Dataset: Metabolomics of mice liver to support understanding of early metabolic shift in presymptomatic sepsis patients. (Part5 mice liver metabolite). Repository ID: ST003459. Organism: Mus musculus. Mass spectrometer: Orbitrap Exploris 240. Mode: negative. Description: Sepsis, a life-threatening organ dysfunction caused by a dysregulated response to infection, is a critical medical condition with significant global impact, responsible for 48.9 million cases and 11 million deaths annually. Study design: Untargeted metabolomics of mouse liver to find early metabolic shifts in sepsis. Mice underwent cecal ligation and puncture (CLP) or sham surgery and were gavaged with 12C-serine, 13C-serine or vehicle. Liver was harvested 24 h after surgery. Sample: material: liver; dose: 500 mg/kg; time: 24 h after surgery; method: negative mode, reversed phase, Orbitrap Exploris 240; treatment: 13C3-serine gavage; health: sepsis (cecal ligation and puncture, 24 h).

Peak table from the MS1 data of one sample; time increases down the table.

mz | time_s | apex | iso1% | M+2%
173.962 | 125 | 1.1e5 | - | -
178.920 | 125 | 2.9e5 | - | -
186.046 | 125 | 2.4e5 | - | -
187.978 | 125 | 1.5e5 | - | -
232.975 | 125 | 1.5e5 | - | -
268.978 | 125 | 1.3e5 | 8 | -
188.949 | 125 | 1.3e5 | - | -
229.952 | 125 | 1.2e5 | 9 | 16
227.937 | 125 | 1.2e5 | - | -
229.972 | 125 | 1.1e5 | - | -
420.916 | 125 | 1.0e5 | 30 | -
203.014 | 125 | 8.8e4 | - | -
332.900 | 125 | 8.8e4 | - | -
180.917 | 125 | 8.5e4 | - | -
144.959 | 125 | 8.3e4 | - | -
377.898 | 125 | 7.8e4 | - | -
334.880 | 125 | 7.5e4 | - | -
392.885 | 125 | 7.2e4 | 23 | -
188.921 | 125 | 7.0e4 | - | -
179.928 | 125 | 6.7e4 | - | -
464.943 | 125 | 6.6e4 | - | -
115.021 | 125 | 6.0e4 | - | -
267.944 | 125 | 5.7e4 | - | -
185.962 | 125 | 5.4e4 | - | -
367.869 | 125 | 5.3e4 | - | -
346.880 | 126 | 1.9e5 | 11 | -
259.910 | 126 | 7.2e4 | - | -
169.899 | 126 | 6.8e4 | - | -
225.915 | 126 | 5.2e4 | - | -
213.889 | 127 | 2.5e5 | - | -
223.918 | 127 | 1.6e5 | - | -
262.909 | 127 | 1.0e5 | - | -
260.909 | 127 | 7.3e4 | - | -
256.911 | 127 | 6.1e4 | - | -
189.957 | 127 | 5.2e4 | - | -
379.877 | 128 | 8.2e4 | 13 | 28
262.087 | 128 | 5.9e4 | - | -
422.896 | 128 | 5.3e4 | - | -
369.848 | 128 | 6.2e4 | - | -
244.130 | 130 | 3.3e5 | 13 | -
133.907 | 130 | 6.9e4 | - | -
187.861 | 130 | 5.7e4 | - | -
228.099 | 130 | 5.5e4 | - | -
98.907 | 130 | 5.2e4 | - | -
341.984 | 132 | 2.0e5 | 13 | 57
352.013 | 132 | 1.4e5 | 12 | 27
362.042 | 132 | 1.0e5 | - | -
173.093 | 132 | 9.5e4 | - | -
129.936 | 133 | 2.8e5 | - | -
116.928 | 133 | 2.7e5 | - | -
144.923 | 133 | 1.6e5 | - | -
173.926 | 133 | 1.3e5 | - | -
119.907 | 133 | 9.1e4 | - | -
85.946 | 133 | 8.3e4 | - | -
201.957 | 133 | 6.0e4 | - | -
115.921 | 133 | 5.6e4 | - | -
101.934 | 133 | 5.3e4 | - | -
133.907 | 134 | 7.6e4 | - | -
283.856 | 134 | 5.7e4 | - | -
219.863 | 136 | 1.6e5 | - | -
143.884 | 136 | 7.8e4 | - | -
102.933 | 136 | 7.2e4 | - | -
123.902 | 137 | 1.4e5 | - | -
229.937 | 139 | 5.6e4 | - | -
160.842 | 140 | 3.0e5 | - | -
282.937 | 140 | 2.9e5 | - | -
451.905 | 140 | 2.8e5 | 21 | -
102.949 | 140 | 2.8e5 | - | -
293.975 | 140 | 2.6e5 | - | -
442.017 | 140 | 2.5e5 | - | -
272.909 | 140 | 2.1e5 | - | -
304.869 | 140 | 2.0e5 | 17 | -
360.953 | 140 | 1.9e5 | - | -
248.976 | 140 | 1.9e5 | - | -
510.005 | 140 | 1.8e5 | - | -
283.946 | 140 | 1.6e5 | - | -
301.982 | 140 | 1.5e5 | - | -
126.881 | 140 | 1.4e5 | - | -
274.906 | 140 | 1.4e5 | - | -
385.983 | 140 | 1.3e5 | - | -
463.999 | 140 | 1.3e5 | - | -
614.838 | 140 | 1.3e5 | 26 | -
273.917 | 140 | 1.2e5 | - | -
352.022 | 140 | 1.2e5 | - | -
338.972 | 140 | 1.1e5 | - | -
164.836 | 140 | 1.0e5 | - | -
284.934 | 140 | 1.0e5 | - | -
310.882 | 140 | 9.6e4 | - | -
233.953 | 140 | 9.2e4 | - | -
406.959 | 140 | 9.0e4 | - | -
238.948 | 140 | 8.3e4 | - | -
350.925 | 140 | 8.3e4 | - | -
308.885 | 140 | 7.8e4 | - | -
305.944 | 140 | 6.9e4 | - | -
183.848 | 140 | 6.3e4 | - | -
290.971 | 140 | 6.1e4 | - | -
410.902 | 140 | 6.0e4 | - | -
339.838 | 140 | 6.0e4 | - | -
285.942 | 140 | 5.6e4 | - | -
336.992 | 140 | 5.4e4 | - | -
168.836 | 140 | 5.3e4 | - | -
405.899 | 140 | 5.3e4 | - | -
264.013 | 140 | 5.2e4 | - | -
717.885 | 140 | 5.2e4 | - | -
439.905 | 140 | 5.1e4 | - | -
155.874 | 141 | 3.7e5 | - | -
162.839 | 141 | 3.2e5 | - | -
157.872 | 141 | 2.5e5 | - | -
187.861 | 141 | 8.5e4 | - | -
134.988 | 141 | 8.4e4 | - | -
128.878 | 141 | 7.8e4 | - | -
159.869 | 141 | 5.4e4 | - | -
115.004 | 144 | 7.5e4 | - | -
305.932 | 144 | 7.4e4 | - | -
285.874 | 144 | 6.4e4 | - | -
295.903 | 144 | 8.6e4 | - | -
272.173 | 144 | 8.0e4 | - | -
235.076 | 144 | 7.6e4 | - | -
119.907 | 144 | 5.2e4 | - | -
100.934 | 145 | 2.4e5 | - | -
102.949 | 146 | 2.9e5 | - | -
239.903 | 147 | 1.3e5 | - | -
164.836 | 147 | 8.1e4 | - | -
231.871 | 147 | 7.8e4 | - | -
256.955 | 147 | 7.2e4 | - | -
187.861 | 147 | 7.1e4 | - | -
183.848 | 147 | 7.0e4 | - | -
344.866 | 147 | 5.7e4 | 15 | -
229.874 | 148 | 2.1e5 | - | -
257.819 | 148 | 8.8e4 | - | -
219.845 | 149 | 2.3e5 | - | -
258.182 | 149 | 1.6e5 | 14 | -
221.842 | 149 | 1.5e5 | - | -
306.077 | 149 | 1.5e5 | 17 | 12
197.808 | 149 | 1.2e5 | - | -
228.846 | 149 | 8.4e4 | - | -
265.851 | 149 | 5.2e4 | - | -
195.811 | 149 | 1.2e5 | - | -
161.850 | 150 | 2.4e5 | - | -
123.902 | 150 | 1.4e5 | - | -
230.843 | 150 | 6.9e4 | - | -
199.805 | 150 | 6.5e4 | - | -
141.912 | 152 | 6.2e4 | - | -
163.847 | 152 | 2.3e5 | - | -
187.874 | 152 | 2.0e5 | - | -
209.834 | 152 | 1.9e5 | - | -
129.867 | 152 | 1.5e5 | - | -
238.875 | 152 | 1.3e5 | - | -
283.856 | 152 | 7.0e4 | - | -
100.934 | 153 | 3.4e5 | - | -
129.936 | 153 | 2.5e5 | - | -
173.926 | 153 | 1.1e5 | - | -
85.947 | 153 | 7.3e4 | - | -
119.908 | 153 | 5.8e4 | - | -
155.910 | 153 | 5.1e4 | - | -
656.715 | 154 | 9.0e4 | - | -
102.934 | 155 | 7.6e4 | - | -
102.949 | 155 | 2.8e5 | - | -
345.966 | 157 | 3.8e5 | 16 | 34
228.968 | 157 | 3.5e5 | 8 | -
218.939 | 157 | 3.1e5 | - | -
298.906 | 157 | 2.7e5 | 9 | 70
292.871 | 157 | 1.5e5 | 13 | 13
381.943 | 157 | 1.3e5 | - | -
244.963 | 157 | 1.3e5 | - | -
208.910 | 157 | 1.1e5 | - | -
234.934 | 157 | 1.0e5 | - | -
220.936 | 157 | 8.9e4 | - | -
383.940 | 157 | 8.0e4 | - | -
250.905 | 157 | 7.2e4 | - | -
385.891 | 157 | 7.0e4 | - | -
260.934 | 157 | 6.7e4 | - | -
210.907 | 157 | 6.6e4 | - | -
210.958 | 157 | 6.5e4 | - | -
256.963 | 157 | 5.8e4 | - | -
330.916 | 157 | 5.4e4 | - | -
309.990 | 157 | 2.9e5 | - | -
217.931 | 157 | 2.3e5 | - | -
227.960 | 157 | 1.6e5 | - | -
262.015 | 157 | 1.4e5 | - | -
253.909 | 157 | 1.4e5 | - | -
290.010 | 157 | 1.3e5 | - | -
312.911 | 157 | 1.0e5 | - | -
256.894 | 157 | 1.0e5 | - | -
275.907 | 157 | 8.8e4 | - | -
373.890 | 157 | 8.7e4 | 18 | 30
255.906 | 157 | 8.6e4 | - | -
348.888 | 157 | 8.6e4 | - | -
244.004 | 157 | 8.6e4 | - | -
219.928 | 157 | 7.3e4 | - | -
322.940 | 157 | 7.0e4 | - | -
225.934 | 157 | 6.2e4 | - | -
350.885 | 157 | 5.8e4 | - | -
311.883 | 157 | 5.2e4 | - | -
136.863 | 158 | 1.5e5 | - | -
255.822 | 158 | 8.3e4 | - | -
187.861 | 158 | 5.8e4 | - | -
183.848 | 158 | 5.5e4 | - | -
165.844 | 162 | 7.4e4 | - | -
123.902 | 165 | 1.7e5 | - | -
267.146 | 165 | 8.7e4 | 14 | -
291.920 | 170 | 1.1e5 | - | -
310.932 | 170 | 8.4e4 | 15 | 42
365.942 | 170 | 6.6e4 | - | -
285.931 | 170 | 6.4e4 | - | -
323.903 | 170 | 5.6e4 | - | -
325.900 | 170 | 5.4e4 | - | -
496.790 | 174 | 5.2e4 | 34 | -
263.071 | 177 | 1.1e5 | 12 | -
116.928 | 178 | 2.4e5 | - | -
180.900 | 180 | 1.9e5 | - | -
102.933 | 180 | 6.8e4 | - | -
102.949 | 180 | 3.2e5 | - | -
182.897 | 180 | 6.5e4 | - | -
344.031 | 181 | 5.6e4 | - | -
332.031 | 183 | 1.6e5 | 11 | -
311.974 | 183 | 1.4e5 | 8 | 58
322.003 | 184 | 1.4e5 | 11 | 30
102.934 | 186 | 7.5e4 | - | -
317.937 | 188 | 1.8e5 | - | -
319.934 | 188 | 1.0e5 | - | -
327.965 | 188 | 8.1e4 | - | -
123.902 | 191 | 1.6e5 | - | -
100.934 | 192 | 2.5e5 | - | -
171.879 | 192 | 5.4e4 | - | -
102.949 | 194 | 2.9e5 | - | -
498.785 | 194 | 5.7e4 | - | -
145.941 | 195 | 5.9e4 | - | -
116.928 | 195 | 2.5e5 | - | -
199.899 | 195 | 2.0e5 | - | -
85.947 | 195 | 7.0e4 | - | -
102.949 | 198 | 2.9e5 | 4 | -
137.036 | 199 | 6.9e4 | - | -
249.091 | 201 | 1.6e5 | 10 | -
265.929 | 201 | 8.2e4 | - | -
131.035 | 201 | 5.4e4 | - | -
219.923 | 201 | 7.0e4 | - | -
255.900 | 201 | 5.9e4 | - | -
275.957 | 201 | 5.6e4 | - | -
229.952 | 201 | 5.2e4 | - | -
173.987 | 203 | 6.2e4 | - | -
248.904 | 204 | 1.1e5 | - | -
226.900 | 204 | 8.0e4 | - | -
169.907 | 204 | 7.9e4 | - | -
242.887 | 204 | 7.4e4 | - | -
220.909 | 204 | 6.9e4 | - | -
219.863 | 205 | 1.9e5 | - | -
123.902 | 205 | 1.8e5 | - | -
213.873 | 205 | 1.2e5 | - | -
148.879 | 205 | 9.6e4 | - | -
123.878 | 205 | 9.4e4 | - | -
352.854 | 205 | 7.8e4 | - | -
210.879 | 205 | 6.4e4 | - | -
145.881 | 205 | 6.0e4 | - | -
102.949 | 207 | 2.9e5 | 3 | -
244.130 | 208 | 1.7e5 | 11 | -
91.912 | 209 | 9.1e4 | - | -
143.884 | 209 | 8.5e4 | - | -
173.093 | 211 | 2.8e5 | 9 | -
203.104 | 211 | 9.9e4 | - | -
265.890 | 213 | 9.3e4 | - | -
123.902 | 213 | 1.6e5 | - | -
188.056 | 216 | 1.7e5 | 9 | -
338.859 | 218 | 6.7e4 | - | -
102.949 | 219 | 3.0e5 | - | -
148.919 | 220 | 5.5e4 | - | -
102.934 | 221 | 8.0e4 | - | -
453.786 | 221 | 6.6e4 | 18 | -
89.024 | 222 | 3.3e5 | - | -
116.928 | 222 | 2.8e5 | - | -
236.930 | 222 | 1.2e5 | - | -
252.916 | 222 | 8.8e4 | - | -
189.871 | 222 | 1.4e5 | - | -
293.885 | 222 | 1.2e5 | - | -
133.907 | 222 | 1.1e5 | - | -
155.910 | 222 | 5.9e4 | - | -
102.933 | 225 | 7.5e4 | - | -
167.021 | 225 | 2.0e5 | 9 | -
307.856 | 225 | 1.5e5 | - | -
465.787 | 226 | 1.2e5 | - | -
102.949 | 228 | 3.6e5 | - | -
89.024 | 228 | 3.2e5 | - | -
160.842 | 228 | 2.0e5 | - | -
126.881 | 228 | 1.3e5 | - | -
596.882 | 228 | 1.2e5 | 28 | 13
265.989 | 228 | 1.0e5 | - | -
187.861 | 228 | 6.2e4 | - | -
264.981 | 229 | 2.6e5 | - | -
342.997 | 229 | 2.5e5 | - | -
276.019 | 229 | 2.3e5 | - | -
231.020 | 229 | 2.0e5 | - | -
406.104 | 229 | 1.6e5 | - | -
474.092 | 229 | 1.5e5 | - | -
433.949 | 229 | 1.5e5 | 25 | -
428.087 | 229 | 1.2e5 | - | -
389.003 | 229 | 1.2e5 | - | -
254.952 | 229 | 9.8e4 | - | -
321.015 | 229 | 9.4e4 | - | -
316.109 | 229 | 8.8e4 | - | -
220.991 | 229 | 8.7e4 | - | -
266.978 | 229 | 8.2e4 | - | -
332.969 | 229 | 7.9e4 | - | -
284.026 | 229 | 7.7e4 | - | -
273.015 | 229 | 7.5e4 | - | -
350.070 | 229 | 6.9e4 | - | -
287.987 | 229 | 6.8e4 | - | -
392.945 | 229 | 6.4e4 | - | -
213.918 | 229 | 6.3e4 | - | -
256.948 | 229 | 5.3e4 | - | -
158.908 | 230 | 8.3e4 | - | -
89.024 | 233 | 3.5e5 | - | -
116.928 | 233 | 2.5e5 | - | -
100.934 | 233 | 2.2e5 | - | -
303.913 | 233 | 1.0e5 | - | -
498.785 | 234 | 6.4e4 | 20 | -
511.793 | 235 | 1.6e5 | - | -
656.715 | 235 | 1.2e5 | 33 | 12
494.790 | 235 | 7.1e4 | - | -
163.941 | 236 | 2.2e5 | - | -
179.936 | 236 | 1.6e5 | - | -
230.115 | 236 | 8.0e4 | - | -
153.912 | 236 | 1.7e5 | - | -
223.902 | 237 | 1.4e5 | - | -
275.919 | 237 | 9.4e4 | - | -
210.879 | 237 | 5.4e4 | - | -
257.914 | 239 | 6.8e4 | - | -
380.224 | 240 | 3.3e5 | 17 | -
187.109 | 240 | 2.4e5 | 8 | -
275.044 | 240 | 2.4e5 | - | -
426.230 | 240 | 2.2e5 | - | -
353.060 | 240 | 1.9e5 | 18 | -
444.011 | 240 | 1.6e5 | 21 | -
331.078 | 240 | 1.5e5 | 11 | -
399.065 | 240 | 1.4e5 | 11 | -
241.083 | 240 | 1.3e5 | - | -
494.218 | 240 | 1.2e5 | 22 | -
606.944 | 240 | 1.0e5 | 39 | -
265.015 | 240 | 8.4e4 | - | -
277.041 | 240 | 8.2e4 | - | -
343.031 | 240 | 7.0e4 | 36 | 37
283.077 | 240 | 6.0e4 | - | -
298.050 | 240 | 5.8e4 | - | -
213.918 | 240 | 5.7e4 | - | -
448.212 | 240 | 5.5e4 | - | -
286.081 | 241 | 2.0e5 | 8 | 14
284.066 | 241 | 1.3e5 | - | -
379.218 | 241 | 1.2e5 | - | -
276.052 | 241 | 1.1e5 | - | -
294.088 | 241 | 6.3e4 | - | -
231.054 | 241 | 6.1e4 | - | -
425.224 | 241 | 6.0e4 | - | -
332.031 | 241 | 5.8e4 | - | -
267.012 | 241 | 5.7e4 | - | -
134.865 | 242 | 3.6e5 | - | -
102.949 | 242 | 3.1e5 | - | -
136.863 | 242 | 1.4e5 | - | -
187.861 | 242 | 7.1e4 | - | -
326.830 | 242 | 5.8e4 | - | -
183.848 | 242 | 5.6e4 | - | -
89.024 | 242 | 3.4e5 | - | -
100.934 | 243 | 3.7e5 | - | -
129.936 | 243 | 3.4e5 | - | -
173.926 | 243 | 1.4e5 | - | -
144.923 | 243 | 1.2e5 | - | -
85.947 | 243 | 8.4e4 | - | -
242.887 | 243 | 7.6e4 | - | -
210.879 | 243 | 7.3e4 | - | -
122.894 | 243 | 5.5e4 | - | -
102.949 | 244 | 3.0e5 | - | -
123.902 | 244 | 1.8e5 | - | -
125.899 | 245 | 6.6e4 | - | -
133.907 | 246 | 1.2e5 | - | -
101.941 | 247 | 1.8e5 | - | -
102.934 | 247 | 7.4e4 | - | -
162.893 | 247 | 6.5e4 | - | -
348.859 | 247 | 2.4e5 | - | -
264.981 | 248 | 3.7e5 | - | -
143.935 | 248 | 1.9e5 | - | -
596.882 | 248 | 1.5e5 | 34 | 10
287.987 | 248 | 9.8e4 | - | -
392.945 | 248 | 8.3e4 | - | -
292.000 | 248 | 5.6e4 | - | -
428.086 | 249 | 3.0e5 | - | -
321.015 | 249 | 2.6e5 | 15 | -
273.015 | 249 | 1.3e5 | - | -
166.051 | 249 | 1.2e5 | 10 | -
370.162 | 249 | 5.8e4 | - | -
464.063 | 249 | 5.4e4 | - | -
404.109 | 249 | 1.6e5 | 16 | -
681.971 | 249 | 1.3e5 | 40 | 16
306.080 | 249 | 1.2e5 | 16 | 39
232.028 | 249 | 1.0e5 | - | -
608.121 | 249 | 9.5e4 | 28 | -
257.957 | 249 | 9.3e4 | - | -
219.983 | 249 | 8.0e4 | - | -
344.006 | 249 | 7.9e4 | - | -
229.025 | 249 | 6.9e4 | - | -
401.198 | 249 | 6.4e4 | - | -
722.212 | 249 | 6.1e4 | 33 | 49
333.976 | 249 | 5.3e4 | - | -
